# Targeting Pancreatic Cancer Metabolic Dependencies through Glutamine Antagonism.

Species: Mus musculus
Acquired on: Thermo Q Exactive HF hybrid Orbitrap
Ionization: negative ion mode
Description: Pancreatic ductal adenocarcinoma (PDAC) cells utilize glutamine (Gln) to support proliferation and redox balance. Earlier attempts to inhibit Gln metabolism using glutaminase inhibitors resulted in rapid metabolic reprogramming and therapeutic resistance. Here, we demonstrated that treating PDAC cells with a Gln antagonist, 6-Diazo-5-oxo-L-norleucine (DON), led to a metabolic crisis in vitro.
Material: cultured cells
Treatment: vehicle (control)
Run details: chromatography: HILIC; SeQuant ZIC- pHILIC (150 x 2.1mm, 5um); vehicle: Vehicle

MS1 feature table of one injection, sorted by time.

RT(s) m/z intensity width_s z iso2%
1699 94.9629 1.1e5 6 - -
1699 91.0055 5.6e4 11 - -
1699 93.0177 5.3e4 6 - -
1699 154.9591 2.9e4 51 - -
1699 168.0493 2.6e4 60 - -
1699 76.9569 2.6e4 14 - -
1701 166.0153 3.2e4 17 - -
1703 166.0927 2.9e4 23 - -
1703 76.9812 2.7e4 18 - -
1705 91.0049 4.5e4 10 - -
1705 172.9974 3.5e4 14 - -
1706 94.9961 1.1e5 7 - -
1706 166.0141 3.0e4 10 - -
1707 93.0177 5.6e4 39 - -
1710 154.9583 3.2e4 96 - -
1710 155.9461 3.1e4 22 - -
1713 94.9628 1.1e5 11 - -
1717 91.0363 4.0e4 7 - -
1720 94.9967 1.0e5 7 - -
1721 172.9991 3.7e4 5 - -
1725 91.0364 5.2e4 9 - -
1725 172.9978 3.8e4 12 - -
1725 172.9153 3.5e4 7 - -
1725 166.0916 3.0e4 20 - -
1725 76.9810 2.9e4 18 - -
1725 166.0142 2.8e4 7 - -
1727 91.0050 5.3e4 8 - -
1733 91.0369 5.9e4 12 - -
1733 76.9814 2.8e4 12 - -
1735 139.0060 9.9e4 60 - -
1735 94.9966 9.9e4 12 - -
1735 125.8988 8.0e4 18 - -
1736 94.9630 1.1e5 8 - -
1737 91.0054 6.1e4 30 - -
1737 76.9568 2.6e4 14 - -
1737 121.9154 2.6e4 23 - -
1739 94.9625 1.0e5 21 - -
1741 91.0050 4.1e4 7 - -
1743 125.8988 8.5e4 11 - -
1746 172.9991 3.7e4 30 - -
1747 114.9351 9.4e4 10 - -
1751 165.0186 6.9e4 34 - -
1753 91.0050 5.5e4 5 - -
1753 172.9156 3.7e4 15 - -
1754 155.9461 2.6e4 53 - -
1754 127.9829 2.6e4 68 - -
1754 76.9567 2.6e4 53 - -
1755 114.9351 9.2e4 8 - -
1759 134.9719 2.9e4 188 - -
1762 139.0059 9.9e4 49 - -
1764 94.9627 1.1e5 18 - -
1764 94.9968 7.5e4 19 - -
1764 91.0052 6.1e4 19 - -
1764 172.9160 3.7e4 58 - -
1765 172.9689 4.1e4 104 - -
1765 154.9591 3.0e4 8 - -
1766 77.9685 3.8e4 122 - -
1768 114.9351 9.9e4 27 - -
1772 94.9627 1.1e5 8 - -
1776 91.0364 6.0e4 19 - -
1779 157.1224 2.7e4 81 - -
1780 194.9395 2.9e4 11 - -
1780 168.0493 2.7e4 22 - -
1783 121.9139 2.6e4 10 - -
1784 94.9630 1.1e5 15 - -
1784 91.0055 6.1e4 7 - -
1787 94.9961 1.1e5 27 - -
1787 77.9685 3.2e4 18 - -
1788 172.9976 3.5e4 31 - -
1790 166.0915 2.9e4 14 - -
1795 91.0052 6.2e4 11 - -
